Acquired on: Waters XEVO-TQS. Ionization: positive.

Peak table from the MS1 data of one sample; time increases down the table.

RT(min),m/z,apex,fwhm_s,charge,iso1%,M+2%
5.92,140.503,4.9e6,32,-,-,-
5.92,415.085,4.8e6,22,-,-,-
5.92,372.330,4.7e6,19,-,-,-
5.92,171.994,4.5e6,19,-,-,-
5.92,181.915,4.5e6,19,-,-,-
5.92,99.028,4.5e6,25,-,-,-
5.92,213.469,4.4e6,38,-,-,-
5.92,144.152,4.3e6,22,-,-,-
5.92,181.979,4.3e6,41,-,-,-
5.92,315.685,4.2e6,22,-,-,-
5.92,141.271,4.2e6,19,-,-,-
5.92,257.313,4.2e6,22,-,-,-
5.92,182.107,4.1e6,19,-,-,-
5.92,171.610,4.1e6,25,-,-,-
5.92,255.328,4.0e6,22,-,-,-
5.92,143.768,4.0e6,32,-,-,-
5.92,158.809,4.0e6,25,-,-,-
5.92,159.001,3.8e6,22,-,-,-
5.92,214.493,3.8e6,25,-,-,-
5.92,330.662,3.8e6,25,-,-,-
5.92,330.406,3.8e6,19,-,-,-
5.92,98.644,3.8e6,22,-,-,-
5.92,299.044,3.8e6,13,-,-,-
5.92,316.005,3.7e6,16,-,-,-
5.92,182.171,3.7e6,22,-,-,-
5.92,98.836,3.7e6,35,-,-,-
5.92,330.919,3.7e6,25,-,-,-
5.92,298.724,3.6e6,25,-,-,-
5.92,330.790,3.6e6,22,-,-,-
5.92,98.708,3.6e6,19,-,-,-
5.92,158.361,3.6e6,25,-,-,-
5.92,414.253,3.6e6,19,-,-,-
5.92,338.599,3.6e6,16,-,-,-
5.92,315.813,3.5e6,22,-,-,-
5.92,172.634,3.5e6,22,-,-,-
5.92,172.122,3.4e6,28,-,-,-
5.92,158.745,3.4e6,28,-,-,-
5.92,215.197,3.4e6,19,-,-,-
5.92,298.596,3.3e6,25,-,-,-
5.92,214.237,3.3e6,38,-,-,-
5.92,315.941,3.3e6,22,-,-,-
5.92,158.617,3.3e6,19,-,-,-
5.92,298.532,3.3e6,16,-,-,-
5.92,257.825,3.3e6,16,-,-,-
5.92,182.043,3.3e6,32,-,-,-
5.92,288.867,3.3e6,28,-,-,-
5.92,331.047,3.3e6,35,-,-,-
5.92,330.598,3.2e6,28,-,-,-
5.92,158.681,3.2e6,38,-,-,-
5.92,143.832,3.2e6,35,-,-,-
5.92,141.719,3.1e6,22,-,-,-
5.92,373.098,3.1e6,35,-,-,-
5.92,331.110,3.1e6,32,-,-,-
5.92,142.039,3.0e6,32,-,-,-
5.92,374.826,3.0e6,16,-,-,-
5.92,373.162,3.0e6,28,-,-,-
5.92,172.570,2.9e6,28,-,-,-
5.92,158.553,2.9e6,25,-,-,-
5.92,181.659,2.9e6,32,-,-,-
5.92,172.186,2.8e6,32,-,-,-
5.92,299.108,2.8e6,28,-,-,-
5.92,415.213,2.8e6,19,-,-,-
5.92,315.493,2.7e6,28,-,-,-
5.92,257.697,2.7e6,22,-,-,-
5.92,142.167,2.7e6,28,-,-,-
5.92,257.953,2.7e6,19,-,-,-
5.92,296.868,2.6e6,32,-,-,-
5.92,257.633,2.6e6,32,-,-,-
5.92,199.324,2.5e6,38,-,-,-
5.92,99.220,2.5e6,28,-,-,-
5.92,182.235,2.5e6,32,-,-,-
5.92,246.560,2.5e6,22,-,-,-
5.92,98.516,2.4e6,19,-,-,-
5.92,144.216,2.3e6,19,-,-,-
5.92,316.197,2.3e6,28,-,-,-
5.92,142.103,2.2e6,35,-,-,-
5.92,288.803,2.2e6,32,-,-,-
5.92,338.983,2.2e6,22,-,-,-
5.92,98.580,2.2e6,32,-,-,-
5.92,141.591,2.2e6,25,-,-,-
5.92,246.752,2.2e6,35,-,-,-
5.92,315.429,2.1e6,28,-,-,-
5.92,254.752,2.0e6,35,-,-,-
5.92,339.175,2.0e6,25,-,-,-
5.92,296.612,2.0e6,51,-,-,-
5.92,374.506,2.0e6,38,-,-,-
5.92,217.885,1.9e6,41,-,-,-
5.92,172.506,1.9e6,28,-,-,-
5.92,181.531,1.9e6,47,-,-,-
5.92,173.146,1.8e6,32,-,-,-
5.92,338.471,1.6e6,38,-,-,-
5.98,198.556,5.3e6,28,-,-,-
5.98,257.249,4.4e6,32,-,-,-
5.98,143.896,4.3e6,28,-,-,-
5.98,315.749,4.2e6,25,-,-,-
5.98,181.851,4.2e6,28,-,-,-
5.98,288.931,4.1e6,25,-,-,-
5.98,415.149,4.1e6,13,-,-,-
5.98,213.405,4.0e6,32,-,-,-
5.98,144.024,4.0e6,25,-,-,-
5.98,98.772,3.9e6,22,-,-,-
5.98,330.727,3.9e6,22,-,-,-
5.98,199.452,3.9e6,35,-,-,-
5.98,298.660,3.9e6,22,-,-,-
5.98,181.723,3.8e6,25,-,-,-
5.98,298.980,3.7e6,25,-,-,-
5.98,374.890,3.7e6,13,-,-,-
5.98,157.401,3.4e6,32,-,-,-
5.98,200.284,3.4e6,47,-,-,-
5.98,172.826,3.3e6,19,-,-,-
5.98,298.788,3.3e6,22,-,-,-
5.98,316.069,3.2e6,51,-,-,-
5.98,158.873,3.1e6,32,-,-,-
5.98,288.675,3.0e6,22,-,-,-
5.98,143.576,2.9e6,28,-,-,-
5.98,298.916,2.9e6,28,-,-,-
5.98,172.762,2.8e6,19,-,-,-
5.98,141.783,2.6e6,35,-,-,-
5.98,289.059,2.5e6,32,-,-,-
5.98,258.081,2.5e6,35,-,-,-
5.98,374.570,2.4e6,13,-,-,-
5.98,200.348,2.4e6,25,-,-,-
5.98,296.740,2.4e6,35,-,-,-
5.98,246.496,2.4e6,19,-,-,-
5.98,372.266,2.3e6,32,-,-,-
5.98,374.762,2.2e6,22,-,-,-
5.98,374.634,2.2e6,25,-,-,-
5.98,330.342,2.2e6,35,-,-,-
5.98,278.562,2.2e6,22,-,-,-
5.98,374.954,2.2e6,35,-,-,-
5.98,288.547,2.2e6,25,-,-,-
5.98,214.301,2.2e6,22,-,-,-
5.98,246.816,2.1e6,22,-,-,-
5.98,216.925,2.1e6,25,-,-,-
5.98,199.388,2.0e6,51,-,-,-
5.98,296.996,2.0e6,19,-,-,-
5.98,338.727,2.0e6,32,-,-,-
5.98,414.189,1.7e6,19,-,-,-
5.98,216.989,1.5e6,25,-,-,-
5.98,268.770,1.4e6,28,-,-,-
6.03,256.224,5.5e6,28,-,-,-
6.03,171.546,4.2e6,41,-,-,-
6.03,99.156,3.9e6,19,-,-,-
6.03,171.674,3.9e6,35,-,-,-
6.03,98.964,3.5e6,32,-,-,-
6.03,172.954,3.5e6,22,-,-,-
6.03,144.088,3.4e6,28,-,-,-
6.03,298.852,3.4e6,35,-,-,-
6.03,171.482,3.2e6,32,-,-,-
6.03,172.698,3.1e6,32,-,-,-
6.03,159.065,3.1e6,35,-,-,-
6.03,288.995,3.1e6,25,-,-,-
6.03,171.418,2.8e6,19,-,-,-
6.03,258.145,2.8e6,22,-,-,-
6.03,98.324,2.8e6,35,-,-,-
6.03,173.018,2.7e6,25,-,-,-
6.03,141.911,2.6e6,28,-,-,-
6.03,316.837,2.3e6,25,-,-,-
6.03,296.676,2.2e6,28,-,-,-
6.03,288.419,2.2e6,32,-,-,-
6.03,180.122,2.1e6,47,-,-,-
6.03,374.378,2.0e6,16,-,-,-
6.03,255.008,1.9e6,47,-,-,-
6.03,289.123,1.9e6,25,-,-,-
6.03,218.077,1.8e6,22,-,-,-
6.03,250.592,1.6e6,28,-,-,-
6.03,183.131,1.5e6,76,-,-,-
6.08,315.557,3.5e6,28,-,-,-
6.08,158.937,3.2e6,32,-,-,-
6.08,296.804,2.3e6,25,-,-,-
6.08,173.082,2.1e6,28,-,-,-
6.08,269.730,2.0e6,32,-,-,-
6.14,181.403,3.8e6,32,-,-,-
6.14,315.877,3.6e6,28,-,-,-
6.14,298.340,3.1e6,38,-,-,-
6.14,163.737,2.6e6,19,-,-,-
6.14,163.801,2.0e6,22,-,-,-
6.14,252.960,1.7e6,32,-,-,-
6.19,250.720,2.4e6,19,-,-,-
6.19,250.976,1.9e6,22,-,-,-
6.19,316.453,1.6e6,28,-,-,-
6.24,159.129,3.3e6,35,-,-,-
6.24,250.784,2.1e6,22,-,-,-
6.24,278.882,1.2e6,22,-,-,-
6.29,163.929,1.7e6,22,-,-,-
6.35,179.994,1.9e6,28,-,-,-
6.35,279.010,1.5e6,38,-,-,-
6.35,179.290,1.4e6,22,-,-,-
6.35,254.944,1.4e6,25,-,-,-
6.35,252.832,1.4e6,41,-,-,-
6.35,278.946,1.3e6,38,-,-,-
6.35,394.924,1.2e6,66,-,-,-
6.35,394.988,1.1e6,35,-,-,-
6.40,279.202,1.3e6,35,-,-,-
6.40,204.700,9.5e5,22,-,-,-
6.45,117.525,2.2e6,57,-,-,-
6.45,267.745,1.4e6,16,-,-,-
6.45,149.976,1.1e6,41,-,-,-
6.56,296.548,1.0e6,22,-,-,-
6.61,179.610,8.2e5,19,-,-,-
6.66,118.421,1.6e6,70,-,-,-
6.66,179.226,1.6e6,25,-,-,-
6.66,252.768,1.3e6,22,-,-,-
6.66,394.668,1.2e6,25,-,-,-
6.66,267.681,1.1e6,22,-,-,-
6.72,144.920,1.4e6,47,-,-,-
6.72,278.626,1.4e6,51,-,-,-
6.72,507.637,1.1e6,16,-,-,-
6.72,507.509,9.9e5,76,-,-,-
6.72,148.888,9.8e5,32,-,-,-
6.72,150.104,9.0e5,44,-,-,-
6.77,144.856,1.3e6,28,-,-,-
6.77,296.740,7.3e5,13,-,-,-
6.82,144.792,1.3e6,9,-,-,-
6.82,507.701,1.1e6,32,-,-,-
6.82,218.654,7.2e5,38,-,-,-
6.82,164.953,6.2e5,63,-,-,-
6.87,507.893,1.2e6,38,-,-,-
6.87,118.870,9.5e5,38,-,-,-
6.87,119.254,6.0e5,38,-,-,-
6.87,217.693,5.5e5,19,-,-,-
6.93,278.882,1.5e6,22,-,-,-
6.93,395.180,1.2e6,25,-,-,-
6.93,149.848,7.2e5,22,-,-,-
6.93,255.392,6.2e5,22,-,-,-
6.98,148.824,9.8e5,38,-,-,-
6.98,149.912,7.7e5,51,-,-,-
7.03,358.633,4.6e5,28,-,-,-
7.08,395.052,1.9e6,13,-,-,-
7.08,395.244,1.2e6,38,-,-,-
7.08,179.802,7.6e5,22,-,-,-
7.08,180.058,7.6e5,32,-,-,-
7.08,252.576,7.4e5,25,-,-,-
7.08,492.595,4.6e5,22,-,-,-
7.14,180.122,7.2e5,25,-,-,-
7.14,466.289,7.1e5,41,-,-,-
7.14,465.713,6.7e5,22,-,-,-
7.14,367.145,6.6e5,25,-,-,-
7.14,250.656,5.0e5,25,-,-,-
7.19,507.765,1.5e6,57,-,-,-
7.19,492.723,7.3e5,32,-,-,-
7.24,465.905,9.5e5,25,-,-,-
7.30,507.317,8.1e5,139,-,-,-
7.30,218.974,4.7e5,28,-,-,-
7.30,148.952,4.4e5,35,-,-,-
7.35,465.841,1.1e6,25,-,-,-
7.35,268.770,3.8e5,70,-,-,-
7.35,119.062,3.6e5,19,-,-,-
7.35,337.191,3.5e5,25,-,-,-
7.40,514.805,5.7e5,22,-,-,-
7.40,508.853,4.4e5,22,-,-,-
7.45,396.140,7.2e5,35,-,-,-
7.51,507.381,1.8e6,13,-,-,-
7.51,278.626,1.5e6,16,-,-,-
7.51,178.906,4.9e5,38,-,-,-
7.51,428.974,3.8e5,22,-,-,-
7.51,138.903,3.4e5,22,-,-,-
7.56,198.556,6.9e5,22,-,-,-
7.56,180.186,5.5e5,25,-,-,-
7.61,422.190,1.4e6,16,-,-,-
7.61,514.549,4.7e5,38,-,-,-
7.66,505.844,7.1e5,41,-,-,-
7.66,432.815,6.2e5,19,-,-,-
7.72,506.997,1.1e6,28,-,-,-
7.72,118.421,1.1e6,25,-,-,-
7.72,278.562,6.3e5,32,-,-,-
7.72,465.969,5.8e5,19,-,-,-
7.72,118.870,4.1e5,22,-,-,-
7.77,395.116,1.4e6,19,-,-,-
7.77,493.299,4.9e5,35,-,-,-
7.77,140.887,4.4e5,22,-,-,-
7.77,193.948,3.4e5,25,-,-,-
7.82,359.017,1.2e6,28,-,-,-
7.82,149.208,7.5e5,57,-,-,-
7.82,492.851,6.8e5,25,-,-,-
7.82,279.202,6.2e5,47,-,-,-
7.82,161.561,5.5e5,28,-,-,-
7.82,191.003,4.5e5,35,-,-,-
7.88,490.995,7.8e5,19,-,-,-
7.88,506.164,3.2e5,35,-,-,-
7.93,507.829,1.2e6,35,-,-,-
7.93,394.540,8.4e5,89,-,-,-
7.93,506.036,6.8e5,25,-,-,-
7.93,217.821,5.4e5,16,-,-,-
7.93,499.060,3.2e5,22,-,-,-
7.98,492.787,1.3e6,16,-,-,-
7.98,508.085,1.1e6,22,-,-,-
7.98,492.723,6.1e5,44,-,-,-
7.98,514.741,5.0e5,38,-,-,-
7.98,158.233,4.5e5,25,-,-,-
8.03,231.007,1.1e6,25,-,-,-
8.03,432.623,6.3e5,41,-,-,-
8.03,119.702,5.1e5,25,-,-,-
8.03,422.830,4.8e5,35,-,-,-
8.09,465.649,1.1e6,16,-,-,-
8.09,359.081,8.0e5,32,-,-,-
8.09,179.994,7.4e5,54,-,-,-
8.14,422.382,8.3e5,57,-,-,-
8.14,493.171,6.7e5,98,-,-,-
8.19,199.836,1.0e6,22,-,-,-
8.19,278.754,6.8e5,25,-,-,-
8.19,369.834,4.3e5,25,-,-,-
8.24,409.005,8.8e5,35,-,-,-
8.24,200.092,8.6e5,28,-,-,-
8.24,167.129,6.8e5,44,-,-,-
8.24,119.254,5.0e5,32,-,-,-
8.24,421.422,4.9e5,25,-,-,-
8.24,268.962,4.5e5,22,-,-,-
8.24,505.909,3.0e5,16,-,-,-
8.30,422.126,1.5e6,51,-,-,-
8.30,394.988,1.1e6,38,-,-,-
8.30,167.257,6.8e5,35,-,-,-
8.30,423.150,5.9e5,22,-,-,-
8.30,278.882,5.0e5,19,-,-,-
8.30,493.684,3.6e5,16,-,-,-
8.35,139.799,1.6e6,35,-,-,-
8.35,167.065,8.5e5,35,-,-,-
8.35,396.140,4.1e5,28,-,-,-
8.35,489.843,4.1e5,16,-,-,-
8.35,199.260,2.6e5,28,-,-,-
8.40,421.742,1.4e6,32,-,-,-
8.40,148.952,8.3e5,32,-,-,-
8.40,490.291,7.9e5,25,-,-,-
8.40,490.355,7.0e5,41,-,-,-
8.40,179.930,4.3e5,32,-,-,-
8.40,563.769,4.0e5,28,-,-,-
8.46,429.614,6.7e5,35,-,-,-
8.46,279.202,4.9e5,41,-,-,-
8.46,501.172,4.5e5,25,-,-,-
8.51,507.445,1.4e6,54,-,-,-
8.51,278.626,8.9e5,32,-,-,-
8.51,268.706,5.2e5,44,-,-,-
8.56,421.614,2.0e6,19,-,-,-
8.56,507.701,1.4e6,19,-,-,-
8.56,492.979,1.2e6,79,-,-,-
8.56,492.595,9.3e5,66,-,-,-
8.56,369.770,5.9e5,25,-,-,-
8.56,434.671,5.4e5,44,-,-,-
8.56,501.620,3.8e5,25,-,-,-
8.61,231.134,1.5e6,28,-,-,-
8.61,227.998,5.0e5,32,-,-,-
8.61,430.126,4.4e5,60,-,-,-
8.61,466.865,3.8e5,22,-,-,-
8.67,492.659,1.1e6,16,-,-,-
8.67,423.150,8.2e5,28,-,-,-
8.67,359.273,7.5e5,41,-,-,-
8.67,119.190,5.3e5,35,-,-,-
8.72,466.225,8.6e5,32,-,-,-
8.72,432.879,7.7e5,60,-,-,-
8.72,436.975,5.4e5,35,-,-,-
8.72,279.266,4.8e5,16,-,-,-
8.77,430.062,9.8e5,60,-,-,-
8.77,493.235,9.0e5,63,-,-,-
8.77,278.946,8.6e5,76,-,-,-
8.77,166.617,7.4e5,57,-,-,-
8.77,500.980,6.9e5,22,-,-,-
8.77,231.263,6.4e5,76,-,-,-
8.77,180.506,4.5e5,35,-,-,-
8.77,358.825,4.5e5,35,-,-,-
8.77,372.970,4.1e5,28,-,-,-
8.82,230.814,1.3e6,38,-,-,-
8.82,395.116,1.2e6,19,-,-,-
8.82,429.550,9.9e5,54,-,-,-
8.82,394.476,6.1e5,32,-,-,-
8.82,433.007,5.1e5,32,-,-,-
8.82,434.863,3.2e5,25,-,-,-
8.88,465.713,1.3e6,19,-,-,-
8.88,167.193,8.6e5,19,-,-,-
8.88,359.209,8.5e5,19,-,-,-
8.88,439.023,6.6e5,25,-,-,-
8.88,191.003,5.6e5,54,-,-,-
8.88,395.948,4.5e5,32,-,-,-
8.88,150.104,3.6e5,19,-,-,-
8.93,429.678,1.2e6,57,-,-,-
8.93,230.750,1.2e6,82,-,-,-
8.93,231.007,1.1e6,38,-,-,-
8.93,423.022,9.0e5,16,-,-,-
8.93,492.723,7.4e5,19,-,-,-
8.93,119.958,7.1e5,38,-,-,-
8.93,278.690,6.8e5,66,-,-,-
8.93,385.899,6.6e5,25,-,-,-
8.98,181.211,1.2e6,22,-,-,-
8.98,506.229,6.3e5,51,-,-,-
8.98,493.747,5.0e5,32,-,-,-
8.98,494.004,3.9e5,38,-,-,-
8.98,199.836,3.5e5,44,-,-,-
9.04,148.824,1.2e6,73,-,-,-
9.04,457.073,9.3e5,32,-,-,-
9.04,359.145,7.5e5,19,-,-,-
9.04,527.798,6.0e5,25,-,-,-
9.04,422.638,5.0e5,35,-,-,-
9.04,422.574,4.7e5,44,-,-,-
9.09,422.830,1.0e6,16,-,-,-
9.09,422.446,5.9e5,35,-,-,-
9.14,148.632,1.9e6,16,-,-,-
9.14,466.097,1.5e6,9,-,-,-
9.14,369.834,6.7e5,47,-,-,-
9.14,279.010,5.8e5,16,-,-,-
9.14,456.689,5.1e5,16,-,-,-
9.19,422.126,1.7e6,44,-,-,-
